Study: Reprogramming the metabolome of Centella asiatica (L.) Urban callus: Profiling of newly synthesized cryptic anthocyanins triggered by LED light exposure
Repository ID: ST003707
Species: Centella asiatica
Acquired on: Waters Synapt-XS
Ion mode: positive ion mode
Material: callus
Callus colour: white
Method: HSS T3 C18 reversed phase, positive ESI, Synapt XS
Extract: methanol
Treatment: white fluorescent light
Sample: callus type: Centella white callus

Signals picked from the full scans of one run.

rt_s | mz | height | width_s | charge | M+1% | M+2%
407 | 375.126 | 3.0e2 | 3 | 1 | 36 | -
407 | 499.190 | 6.4e2 | 3 | - | - | -
408 | 191.010 | 2.8e2 | 4 | - | - | -
408 | 365.158 | 2.0e2 | 2 | - | - | -
408 | 194.138 | 1.9e2 | 3 | - | - | -
409 | 317.134 | 4.3e2 | 3 | - | - | -
409 | 187.143 | 2.8e2 | 8 | - | - | -
409 | 191.014 | 2.4e2 | 2 | - | - | -
409 | 459.251 | 2.1e2 | 3 | - | - | -
409 | 479.202 | 2.9e2 | 3 | - | - | -
409 | 420.184 | 2.1e2 | 2 | - | - | -
410 | 247.189 | 2.0e2 | 5 | - | - | -
410 | 425.144 | 2.2e2 | 2 | - | - | -
410 | 497.172 | 2.0e2 | 1 | - | - | -
410 | 441.129 | 2.8e2 | 1 | - | - | -
410 | 217.172 | 2.8e2 | 2 | - | - | -
410 | 354.316 | 2.1e2 | 3 | - | - | -
411 | 160.058 | 4.6e2 | 3 | - | - | -
411 | 217.175 | 4.4e2 | 3 | - | - | -
411 | 224.149 | 3.4e2 | 13 | - | - | -
411 | 732.244 | 3.1e2 | 2 | 1 | 39 | -
411 | 378.124 | 2.8e2 | 4 | - | - | -
411 | 348.101 | 2.0e2 | 3 | - | - | -
412 | 258.591 | 2.8e2 | 3 | - | - | -
412 | 354.321 | 2.1e2 | 2 | - | - | -
412 | 247.186 | 2.0e2 | 2 | - | - | -
412 | 332.163 | 1.9e2 | 2 | - | - | -
412 | 416.197 | 2.6e2 | 2 | - | - | -
412 | 238.074 | 2.2e2 | 4 | - | - | -
412 | 330.199 | 3.7e2 | 2 | - | - | -
412 | 786.229 | 2.3e2 | 2 | - | - | -
412 | 416.191 | 2.6e2 | 2 | - | - | -
412 | 786.244 | 2.4e2 | 2 | - | - | -
412 | 498.205 | 2.1e2 | 2 | - | - | -
412 | 394.627 | 2.1e2 | 3 | - | - | -
413 | 468.218 | 1.9e2 | 2 | - | - | -
413 | 209.148 | 3.7e2 | 3 | - | - | -
413 | 258.596 | 2.0e2 | 1 | - | - | -
414 | 420.231 | 5.6e2 | 1 | - | - | -
414 | 440.219 | 3.5e2 | 3 | - | - | -
